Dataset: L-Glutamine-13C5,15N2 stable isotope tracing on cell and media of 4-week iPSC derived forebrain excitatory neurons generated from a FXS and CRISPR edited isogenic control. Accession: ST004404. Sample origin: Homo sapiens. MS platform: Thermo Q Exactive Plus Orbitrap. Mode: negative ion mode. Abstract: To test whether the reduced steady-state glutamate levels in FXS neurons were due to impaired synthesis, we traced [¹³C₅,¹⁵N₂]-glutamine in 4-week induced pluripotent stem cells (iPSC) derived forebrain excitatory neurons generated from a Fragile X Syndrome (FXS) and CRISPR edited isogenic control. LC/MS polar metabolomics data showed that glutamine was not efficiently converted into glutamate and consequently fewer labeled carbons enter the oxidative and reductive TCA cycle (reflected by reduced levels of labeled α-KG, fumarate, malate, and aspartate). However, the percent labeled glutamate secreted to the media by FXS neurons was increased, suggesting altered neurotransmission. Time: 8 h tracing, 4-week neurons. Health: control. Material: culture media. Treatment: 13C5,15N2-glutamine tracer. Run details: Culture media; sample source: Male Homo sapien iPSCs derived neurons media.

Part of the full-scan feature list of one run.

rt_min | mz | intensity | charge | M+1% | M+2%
11.87 | 75.007 | 3.0e5 | - | - | -
11.90 | 121.028 | 4.0e5 | - | - | -
11.90 | 311.169 | 2.1e5 | - | - | -
11.90 | 238.870 | 2.0e5 | - | - | -
11.90 | 236.870 | 9.2e4 | - | - | -
11.90 | 297.153 | 8.5e4 | - | - | -
11.92 | 91.029 | 3.3e5 | - | - | -
11.92 | 145.051 | 3.0e5 | - | - | -
11.92 | 131.035 | 2.3e5 | - | - | -
11.92 | 118.040 | 2.3e5 | - | - | -
11.92 | 119.024 | 1.1e5 | - | - | -
11.94 | 76.969 | 4.4e5 | - | - | -
11.94 | 157.051 | 1.7e5 | - | - | -
11.94 | 176.941 | 9.3e4 | - | - | -
11.94 | 136.949 | 9.2e4 | - | - | -
11.97 | 107.035 | 8.0e5 | - | - | -
11.97 | 109.040 | 7.5e5 | - | - | -
11.97 | 132.056 | 4.5e5 | - | - | -
11.97 | 145.051 | 3.6e5 | - | - | -
11.97 | 148.051 | 2.7e5 | - | - | -
11.97 | 136.051 | 2.5e5 | - | - | -
11.97 | 122.035 | 2.4e5 | - | - | -
11.97 | 131.034 | 2.0e5 | - | - | -
11.97 | 134.035 | 2.0e5 | - | - | -
11.97 | 121.051 | 1.9e5 | - | - | -
11.97 | 133.051 | 1.9e5 | - | - | -
11.97 | 92.024 | 1.9e5 | - | - | -
11.97 | 130.040 | 1.7e5 | - | - | -
11.97 | 170.996 | 1.6e5 | - | - | -
11.97 | 189.077 | 1.2e5 | - | - | -
11.97 | 147.067 | 1.2e5 | - | - | -
11.97 | 187.062 | 8.9e4 | - | - | -
12.02 | 101.023 | 4.5e5 | 1 | 9 | -
12.02 | 224.916 | 9.8e4 | - | - | -
12.02 | 339.200 | 8.7e4 | - | - | -
12.04 | 162.959 | 1.2e5 | - | - | -
12.04 | 239.140 | 1.0e5 | 1 | 16 | 15
12.04 | 173.957 | 8.6e4 | - | - | -
12.09 | 172.957 | 7.6e5 | - | - | -
12.09 | 128.034 | 6.8e5 | - | - | -
12.09 | 232.925 | 9.9e4 | - | - | -
12.11 | 154.946 | 2.3e5 | - | - | -
12.11 | 176.082 | 8.8e4 | - | - | -
12.14 | 109.040 | 4.4e5 | - | - | -
12.16 | 96.976 | 1.6e5 | - | - | -
12.21 | 74.023 | 3.9e5 | - | - | -
12.23 | 132.056 | 4.4e5 | - | - | -
12.23 | 145.051 | 4.4e5 | - | - | -
12.23 | 91.029 | 4.4e5 | - | - | -
12.23 | 98.023 | 3.7e5 | - | - | -
12.23 | 148.051 | 3.1e5 | - | - | -
12.23 | 122.035 | 3.0e5 | - | - | -
12.23 | 136.051 | 2.6e5 | - | - | -
12.23 | 118.040 | 2.3e5 | - | - | -
12.23 | 134.035 | 2.2e5 | - | - | -
12.23 | 92.024 | 2.2e5 | - | - | -
12.23 | 120.056 | 2.2e5 | - | - | -
12.23 | 133.051 | 2.1e5 | - | - | -
12.23 | 157.051 | 2.0e5 | - | - | -
12.23 | 124.051 | 1.8e5 | - | - | -
12.23 | 121.051 | 1.6e5 | - | - | -
12.23 | 130.040 | 1.6e5 | - | - | -
12.23 | 175.062 | 1.6e5 | - | - | -
12.23 | 110.035 | 1.6e5 | - | - | -
12.23 | 107.024 | 1.6e5 | - | - | -
12.23 | 150.066 | 1.5e5 | - | - | -
12.23 | 159.067 | 1.4e5 | - | - | -
12.23 | 189.078 | 1.3e5 | - | - | -
12.23 | 162.066 | 1.3e5 | - | - | -
12.23 | 108.019 | 1.2e5 | - | - | -
12.23 | 187.062 | 1.1e5 | - | - | -
12.23 | 119.024 | 9.5e4 | - | - | -
12.23 | 93.008 | 9.0e4 | - | - | -
12.23 | 147.067 | 8.8e4 | - | - | -
12.23 | 149.046 | 8.6e4 | - | - | -
12.23 | 186.078 | 8.5e4 | - | - | -
12.24 | 323.146 | 1.6e5 | 1 | 13 | -
12.30 | 165.018 | 1.4e5 | - | - | -
12.33 | 209.009 | 2.6e5 | 1 | 12 | -
12.38 | 101.023 | 4.9e5 | - | - | -
12.40 | 74.023 | 4.6e5 | - | - | -
12.40 | 132.056 | 4.2e5 | - | - | -
12.40 | 91.029 | 4.2e5 | - | - | -
12.40 | 145.051 | 3.9e5 | - | - | -
12.40 | 122.035 | 3.2e5 | - | - | -
12.40 | 148.051 | 3.1e5 | - | - | -
12.40 | 136.051 | 2.6e5 | - | - | -
12.40 | 92.024 | 2.1e5 | - | - | -
12.40 | 320.078 | 1.9e5 | - | - | -
12.40 | 159.066 | 1.9e5 | - | - | -
12.40 | 157.051 | 1.8e5 | - | - | -
12.40 | 302.067 | 9.6e4 | - | - | -
12.40 | 245.068 | 9.4e4 | - | - | -
12.40 | 308.073 | 8.9e4 | - | - | -
12.40 | 327.079 | 8.2e4 | - | - | -
12.42 | 115.075 | 5.1e5 | - | - | -
12.42 | 308.065 | 1.3e5 | 1 | 30 | 21
12.42 | 424.037 | 1.2e5 | 1 | 18 | -
12.42 | 441.944 | 1.0e5 | 1 | 23 | -
12.42 | 217.054 | 8.2e4 | - | - | -
